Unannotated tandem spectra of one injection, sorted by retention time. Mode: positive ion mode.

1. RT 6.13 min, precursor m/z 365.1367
-----
> (115.1088, 19.4)
> (174.9524, 20.2)
> (232.0753, 17.9)
> (256.8322, 17.9)
> (278.9721, 21.6)
> (282.2788, 19.0)
> (307.2733, 17.2)
> (322.3505, 19.4)
> (327.1956, 20.5)
> (365.1397, 100.0)
-----

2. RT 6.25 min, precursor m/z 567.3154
-----
> (227.2027, 4.5)
> (487.3611, 100.0)
> (488.3649, 42.2)
> (489.3653, 10.3)
> (490.3772, 3.1)
-----

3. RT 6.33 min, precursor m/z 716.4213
-----
> (575.4148, 4.0)
> (601.4193, 3.5)
> (614.4816, 3.5)
> (615.4816, 3.4)
> (616.4932, 3.5)
> (619.4402, 100.0)
> (620.4424, 44.6)
> (621.4443, 10.7)
> (622.4483, 5.3)
> (635.4061, 6.2)
-----

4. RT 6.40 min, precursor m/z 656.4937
-----
> (133.0853, 8.8)
> (157.1226, 26.0)
> (215.1636, 13.7)
> (273.2083, 7.2)
> (575.4113, 100.0)
> (575.4822, 6.4)
> (576.4134, 54.9)
> (577.4214, 22.1)
> (639.4695, 8.8)
> (656.4941, 73.2)
-----

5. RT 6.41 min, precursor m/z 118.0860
-----
> (102.9015, 18.2)
> (118.0872, 100.0)
-----

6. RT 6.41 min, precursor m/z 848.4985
-----
> (707.5051, 13.6)
> (746.5426, 12.7)
> (746.5833, 7.1)
> (747.5560, 15.4)
> (748.4797, 7.5)
> (748.5692, 9.5)
> (751.5160, 100.0)
> (752.5200, 44.8)
> (753.5215, 24.2)
> (807.9965, 22.1)
-----

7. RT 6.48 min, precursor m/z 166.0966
-----
> (124.0869, 70.4)
> (125.0798, 38.7)
> (166.0939, 100.0)
-----

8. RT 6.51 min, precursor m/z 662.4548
-----
> (150.0287, 9.5)
> (232.1298, 11.0)
> (248.8982, 12.1)
> (448.8634, 10.1)
> (515.2430, 10.7)
> (584.4740, 14.1)
> (619.3983, 11.5)
> (632.8179, 10.7)
> (635.0852, 9.5)
> (662.4490, 100.0)
-----

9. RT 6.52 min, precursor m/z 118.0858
-----
> (117.7342, 10.0)
> (118.0364, 10.8)
> (118.0645, 9.6)
> (118.0861, 100.0)
-----

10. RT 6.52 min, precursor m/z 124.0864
-----
> (79.9389, 10.6)
> (124.0876, 100.0)
-----

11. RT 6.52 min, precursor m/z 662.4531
-----
> (168.0412, 17.7)
> (255.2281, 16.5)
> (257.9773, 15.4)
> (271.8991, 14.7)
> (293.1392, 15.1)
> (334.1997, 17.7)
> (440.7762, 17.7)
> (584.4701, 15.6)
> (656.6363, 18.2)
> (662.4548, 100.0)
-----

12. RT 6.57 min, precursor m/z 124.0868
-----
> (107.0622, 13.0)
> (124.0867, 100.0)
-----

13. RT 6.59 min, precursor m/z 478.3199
-----
> (285.1397, 10.2)
> (330.2032, 8.1)
> (390.2019, 7.0)
> (404.2189, 7.1)
> (405.2231, 8.1)
> (434.2567, 31.8)
> (435.2596, 9.2)
> (449.2899, 11.8)
> (450.2737, 7.0)
> (478.3212, 100.0)
-----

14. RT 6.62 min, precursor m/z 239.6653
-----
> (103.0387, 68.2)
> (154.1102, 69.4)
> (181.0950, 87.0)
> (181.1191, 62.3)
> (191.1804, 78.8)
> (204.1211, 68.2)
> (205.0992, 70.6)
> (212.1305, 69.4)
> (218.1346, 67.1)
> (225.1475, 100.0)
-----

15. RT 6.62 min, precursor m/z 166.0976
-----
> (84.9582, 21.7)
> (120.0798, 21.7)
> (124.0871, 100.0)
> (133.9053, 24.3)
> (149.0491, 16.9)
> (149.0879, 27.0)
> (149.9460, 15.4)
> (151.0116, 21.7)
> (162.0121, 18.3)
> (166.1013, 61.8)
-----

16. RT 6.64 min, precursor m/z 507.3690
-----
> (87.0422, 57.9)
> (89.0593, 87.5)
> (133.0867, 69.1)
> (254.1474, 56.6)
> (303.2135, 50.6)
> (417.2447, 65.1)
> (498.8599, 100.0)
> (499.3647, 62.5)
> (501.3469, 93.4)
> (507.3725, 53.3)
-----

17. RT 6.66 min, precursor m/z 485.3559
-----
> (89.0599, 67.5)
> (111.1190, 38.5)
> (117.0944, 47.2)
> (133.0866, 100.0)
> (384.2317, 89.1)
> (395.2243, 67.9)
> (476.8439, 47.6)
> (477.3376, 69.8)
> (477.8438, 41.1)
> (479.3194, 38.9)
-----

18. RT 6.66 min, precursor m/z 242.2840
-----
> (110.0720, 25.9)
> (167.1404, 23.0)
> (218.0398, 15.3)
> (218.1367, 15.7)
> (242.2880, 100.0)
-----

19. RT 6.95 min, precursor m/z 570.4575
-----
> (133.0843, 20.8)
> (188.0681, 18.6)
> (285.0914, 22.4)
> (368.2287, 18.3)
> (425.2237, 18.9)
> (484.3470, 18.9)
> (553.4211, 40.1)
> (554.4310, 22.4)
> (568.1609, 19.6)
> (570.4542, 100.0)
-----

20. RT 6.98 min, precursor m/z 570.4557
-----
> (115.1131, 42.0)
> (117.0901, 41.3)
> (133.0836, 69.2)
> (147.0970, 40.6)
> (175.1323, 74.8)
> (433.2090, 42.0)
> (434.0617, 45.5)
> (553.4373, 68.6)
> (556.4379, 48.2)
> (570.4567, 100.0)
-----

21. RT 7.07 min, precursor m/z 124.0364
-----
> (82.0229, 30.3)
> (83.0632, 18.2)
> (98.9000, 10.1)
> (124.0355, 100.0)
-----

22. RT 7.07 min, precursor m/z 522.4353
-----
> (117.0891, 96.3)
> (145.1259, 76.8)
> (160.1400, 84.1)
> (168.0385, 75.6)
> (183.2064, 89.0)
> (186.1293, 90.2)
> (232.0298, 100.0)
> (388.9781, 86.6)
> (436.9738, 78.0)
> (464.3329, 84.1)
-----

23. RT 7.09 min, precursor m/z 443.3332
-----
> (117.0878, 11.0)
> (157.0881, 11.0)
> (165.0905, 15.9)
> (173.1243, 12.0)
> (178.1668, 10.7)
> (193.1256, 13.5)
> (358.8439, 11.6)
> (401.0473, 13.6)
> (441.3788, 13.5)
> (443.3358, 100.0)
-----

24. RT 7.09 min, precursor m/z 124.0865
-----
> (84.9580, 9.8)
> (124.0868, 100.0)
-----

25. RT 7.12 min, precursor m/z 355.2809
-----
> (81.0768, 48.9)
> (95.0844, 41.6)
> (97.1032, 56.2)
> (98.1048, 48.9)
> (121.0639, 40.2)
> (225.0339, 38.7)
> (292.8223, 40.9)
> (315.2939, 50.4)
> (331.3003, 100.0)
> (353.2800, 42.3)
-----

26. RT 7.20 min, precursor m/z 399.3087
-----
> (87.0450, 5.7)
> (126.1380, 6.1)
> (158.0264, 5.8)
> (168.0385, 5.1)
> (229.1922, 5.5)
> (278.1493, 6.8)
> (296.2968, 6.5)
> (336.9525, 8.1)
> (343.2101, 5.1)
> (399.3081, 100.0)
-----

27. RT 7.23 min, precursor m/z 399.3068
-----
> (100.0719, 10.1)
> (184.9812, 11.9)
> (194.9729, 11.6)
> (244.0329, 10.1)
> (296.2889, 20.1)
> (324.8250, 10.7)
> (340.8773, 9.3)
> (342.1577, 10.3)
> (383.2830, 10.3)
> (399.3099, 100.0)
-----

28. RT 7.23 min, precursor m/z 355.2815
-----
> (88.0736, 21.7)
> (145.1003, 19.3)
> (176.0690, 19.3)
> (213.1857, 18.4)
> (269.8574, 19.3)
> (298.3077, 18.1)
> (316.1703, 19.6)
> (319.9637, 19.3)
> (331.2974, 54.0)
> (355.2799, 100.0)
-----

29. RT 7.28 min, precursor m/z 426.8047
-----
> (99.0837, 45.6)
> (157.1197, 100.0)
> (215.1289, 40.2)
> (235.1653, 35.5)
> (249.1774, 38.5)
> (291.2225, 39.1)
> (292.2173, 36.1)
> (315.2236, 46.1)
> (331.9900, 36.7)
> (353.2217, 37.3)
-----

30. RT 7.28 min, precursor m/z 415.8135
-----
> (81.0715, 25.9)
> (99.0799, 28.1)
> (100.0838, 24.3)
> (101.0966, 25.9)
> (117.0899, 100.0)
> (133.0784, 26.6)
> (157.1231, 49.4)
> (158.1221, 55.1)
> (288.0020, 27.0)
> (291.2172, 35.7)
-----

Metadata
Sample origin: Homo sapiens
Acquired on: maXis
Study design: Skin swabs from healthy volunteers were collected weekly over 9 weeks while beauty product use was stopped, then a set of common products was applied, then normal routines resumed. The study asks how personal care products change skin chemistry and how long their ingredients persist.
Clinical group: healthy
Material: skin swab, Armpit
Treatment: common beauty products applied
Time: week 5
Method: C18 positive ESI, maXis Q-TOF
Study: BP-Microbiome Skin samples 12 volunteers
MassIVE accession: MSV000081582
